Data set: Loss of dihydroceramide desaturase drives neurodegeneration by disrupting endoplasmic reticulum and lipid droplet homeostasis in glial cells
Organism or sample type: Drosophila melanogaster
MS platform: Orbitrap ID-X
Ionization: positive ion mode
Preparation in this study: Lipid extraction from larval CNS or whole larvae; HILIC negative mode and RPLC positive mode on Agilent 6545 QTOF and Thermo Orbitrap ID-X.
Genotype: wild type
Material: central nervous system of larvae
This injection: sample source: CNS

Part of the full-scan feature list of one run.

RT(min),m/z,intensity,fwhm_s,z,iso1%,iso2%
1.33,300.217,4.6e4,6,-,-,-
1.33,480.699,4.6e4,2,-,-,-
1.33,565.752,4.6e4,2,-,-,-
1.33,518.742,1.9e5,3,-,-,-
1.33,450.754,1.7e5,3,-,-,-
1.33,382.767,1.5e5,3,-,-,-
1.33,394.793,1.4e5,3,-,-,-
1.33,508.713,1.3e5,2,-,-,-
1.33,322.811,1.3e5,3,-,-,-
1.33,452.751,1.2e5,3,-,-,-
1.33,576.700,1.2e5,3,-,-,-
1.33,510.710,1.2e5,2,-,-,-
1.33,466.749,1.1e5,3,-,-,-
1.33,442.722,1.1e5,3,-,-,-
1.33,464.752,9.4e4,3,-,-,-
1.33,568.668,9.2e4,2,-,-,-
1.33,566.671,8.7e4,2,-,-,-
1.33,549.010,7.5e4,3,-,-,-
1.33,634.659,7.5e4,2,-,-,-
1.33,524.707,7.0e4,3,-,-,-
1.33,506.716,6.8e4,2,3,73,-
1.33,357.918,6.1e4,3,-,-,-
1.33,642.691,6.1e4,2,-,-,-
1.33,636.656,6.0e4,2,-,-,-
1.33,626.627,5.8e4,2,-,-,-
1.33,460.254,5.8e4,5,-,-,-
1.33,702.646,5.6e4,2,-,-,-
1.33,522.711,5.0e4,2,-,-,-
1.33,544.693,4.7e4,2,-,-,-
1.33,339.952,4.7e4,3,-,-,-
1.33,349.913,4.5e4,3,-,-,-
1.33,457.867,4.4e4,3,-,-,-
1.34,206.894,3.2e5,3,-,-,-
1.34,220.019,3.1e5,3,-,-,-
1.34,304.826,2.6e5,4,-,-,-
1.34,596.758,2.6e5,2,-,-,-
1.34,528.770,2.6e5,3,-,-,-
1.34,526.773,2.6e5,2,-,-,-
1.34,460.783,2.5e5,3,-,-,-
1.34,390.799,2.5e5,3,-,-,-
1.34,208.891,2.2e5,3,-,-,-
1.34,458.786,1.8e5,2,-,-,-
1.34,586.729,1.8e5,2,-,-,-
1.34,299.960,1.6e5,3,-,-,-
1.34,530.767,1.6e5,2,-,-,-
1.34,334.837,1.6e5,3,-,-,-
1.34,266.850,1.5e5,3,-,-,-
1.34,274.881,1.5e5,3,-,-,-
1.34,273.962,1.5e5,3,-,-,-
1.34,332.840,1.5e5,3,-,-,-
1.34,406.793,1.4e5,3,-,-,-
1.34,654.716,1.4e5,2,-,-,-
1.34,258.933,1.4e5,3,-,-,-
1.34,404.821,1.4e5,2,-,-,-
1.34,588.726,1.3e5,2,-,-,-
1.34,462.780,1.3e5,3,-,-,-
1.34,598.755,1.2e5,2,-,-,-
1.34,722.704,1.2e5,2,-,-,-
1.34,556.718,1.2e5,3,-,-,-
1.34,448.757,1.2e5,2,-,-,-
1.34,578.697,1.2e5,2,-,-,-
1.34,520.739,1.2e5,3,-,-,-
1.34,584.732,1.1e5,2,-,-,-
1.34,516.744,1.1e5,3,-,-,-
1.34,712.675,1.0e5,2,-,-,-
1.34,644.688,1.0e5,3,-,-,-
1.34,652.719,9.8e4,2,-,-,-
1.34,408.790,9.8e4,3,-,-,-
1.34,559.039,9.7e4,3,-,-,-
1.34,360.788,9.7e4,3,-,-,-
1.34,724.701,9.6e4,2,-,-,-
1.34,476.778,9.6e4,3,-,-,-
1.34,498.760,9.6e4,3,-,-,-
1.34,714.672,9.2e4,2,-,-,-
1.34,474.781,9.2e4,3,-,-,-
1.34,656.713,9.0e4,2,-,-,-
1.34,769.540,9.0e4,9,-,-,-
1.34,400.874,8.7e4,2,-,-,-
1.34,418.819,8.7e4,3,-,-,-
1.34,546.690,8.6e4,2,-,-,-
1.34,320.933,8.0e4,3,-,-,-
1.34,646.685,7.9e4,2,-,-,-
1.34,276.878,7.8e4,3,-,-,-
1.34,486.734,7.6e4,2,-,-,-
1.34,780.662,7.3e4,2,-,-,-
1.34,468.746,7.2e4,2,-,-,-
1.34,554.721,7.2e4,3,-,-,-
1.34,301.957,7.2e4,3,-,-,-
1.34,676.771,6.9e4,2,-,-,-
1.34,632.737,6.8e4,2,-,-,-
1.34,574.703,6.7e4,2,-,-,-
1.34,465.898,6.6e4,2,-,-,-
1.34,534.736,6.4e4,2,-,-,-
1.34,782.659,6.1e4,2,-,-,-
1.34,286.881,6.1e4,4,-,-,-
1.34,367.947,6.1e4,3,-,-,-
1.34,558.715,6.1e4,2,-,-,-
1.34,532.739,5.8e4,2,-,-,-
1.34,336.834,5.7e4,2,-,-,-
1.34,348.835,5.6e4,2,-,-,-
1.34,342.915,5.6e4,4,-,-,-
1.34,570.666,5.2e4,2,-,-,-
1.34,624.706,5.1e4,2,-,-,-
1.34,397.911,5.1e4,3,-,-,-
1.34,441.901,5.0e4,3,-,-,-
1.34,455.869,5.0e4,2,-,-,-
1.34,265.931,4.9e4,5,-,-,-
1.34,333.918,4.8e4,2,-,-,-
1.34,349.981,4.7e4,3,-,-,-
1.34,470.812,3.3e5,3,-,-,-
1.34,480.841,3.2e5,3,-,-,-
1.34,548.828,3.2e5,3,-,-,-
1.34,536.802,3.2e5,3,-,-,-
1.34,538.799,3.1e5,3,-,-,-
1.34,604.790,2.8e5,3,-,-,-
1.34,569.314,2.7e5,3,1,28,-
1.34,280.092,2.7e5,2,-,-,-
1.34,344.866,2.7e5,3,-,-,-
1.34,606.787,2.6e5,2,-,-,-
1.34,616.815,2.5e5,3,-,-,-
1.34,682.806,2.5e5,3,-,-,-
1.34,481.262,2.5e5,4,1,27,-
1.34,354.895,2.5e5,3,-,-,-
1.34,613.341,2.2e5,3,1,26,-
1.34,672.777,2.2e5,2,-,-,-
1.34,206.055,2.0e5,5,-,-,-
1.34,281.994,2.0e5,3,-,-,-
1.34,664.745,1.9e5,2,-,-,-
1.34,674.774,1.9e5,3,-,-,-
1.34,300.905,1.8e5,3,-,-,-
1.34,558.857,1.7e5,3,-,-,-
1.34,594.761,1.7e5,3,-,-,-
1.34,207.972,1.7e5,4,-,-,-
1.34,433.093,1.6e5,4,-,-,-
1.34,246.868,1.6e5,4,-,-,-
1.34,684.803,1.6e5,2,-,-,-
1.34,448.833,1.6e5,3,-,-,-
1.34,216.196,1.5e5,5,-,-,-
1.34,732.733,1.4e5,2,-,-,-
1.34,516.820,1.4e5,3,-,-,-
1.34,438.804,1.4e5,3,-,-,-
1.34,266.075,1.4e5,2,-,-,-
1.34,314.855,1.4e5,3,-,-,-
1.34,290.876,1.3e5,3,-,-,-
1.34,416.822,1.3e5,3,-,-,-
1.34,740.764,1.3e5,2,-,-,-
1.34,662.748,1.3e5,2,-,-,-
1.34,506.791,1.2e5,3,-,-,-
1.34,426.851,1.2e5,3,-,-,-
1.34,742.762,1.2e5,2,-,-,-
1.34,576.776,1.2e5,2,-,-,-
1.34,484.810,1.2e5,3,-,-,-
1.34,540.796,1.2e5,2,-,-,-
1.34,564.750,1.1e5,2,-,-,-
1.34,657.367,1.1e5,3,1,34,-
1.34,566.747,1.0e5,2,-,-,-
1.34,730.736,1.0e5,2,-,-,-
1.34,284.910,9.6e4,3,-,-,-
1.34,472.809,9.5e4,3,-,-,-
1.34,436.880,9.3e4,3,-,-,-
1.34,808.752,9.0e4,2,-,-,-
1.34,268.962,8.9e4,2,-,-,-
1.34,370.817,8.7e4,3,-,-,-
1.34,608.784,8.6e4,2,-,-,-
1.34,496.763,8.5e4,2,-,-,-
1.34,701.393,8.0e4,2,-,-,-
1.34,666.742,7.9e4,2,-,-,-
1.34,790.691,7.8e4,2,-,-,-
1.34,414.850,7.7e4,3,-,-,-
1.34,720.707,7.6e4,2,-,-,-
1.34,486.807,7.5e4,2,-,-,-
1.34,440.801,7.4e4,2,-,-,-
1.34,868.708,7.2e4,2,-,-,-
1.34,226.105,7.2e4,2,-,-,-
1.34,285.989,7.2e4,3,-,-,-
1.34,552.797,7.0e4,3,-,-,-
1.34,451.215,7.0e4,4,-,-,-
1.34,428.775,6.9e4,3,-,-,-
1.34,361.960,6.9e4,4,-,-,-
1.34,272.949,6.8e4,3,-,-,-
1.34,642.766,6.6e4,3,-,-,-
1.34,569.068,6.5e4,3,-,-,-
1.34,523.062,6.4e4,3,-,-,-
1.34,475.927,6.4e4,2,-,-,-
1.34,627.026,6.0e4,3,-,-,-
1.34,858.678,6.0e4,2,-,-,-
1.34,734.730,5.9e4,2,-,-,-
1.34,634.734,5.8e4,2,-,-,-
1.34,798.723,5.7e4,2,-,-,-
1.34,332.886,5.7e4,6,-,-,-
1.34,788.694,5.6e4,2,-,-,-
1.34,407.940,5.6e4,2,-,-,-
1.34,542.768,5.6e4,2,-,-,-
1.34,432.817,5.3e4,3,-,-,-
1.34,485.956,5.3e4,2,-,-,-
1.34,292.873,5.2e4,3,-,-,-
1.34,372.814,5.1e4,3,-,-,-
1.34,637.055,5.0e4,3,-,-,-
1.34,428.848,4.9e4,2,-,-,-
1.34,700.725,4.8e4,2,-,-,-
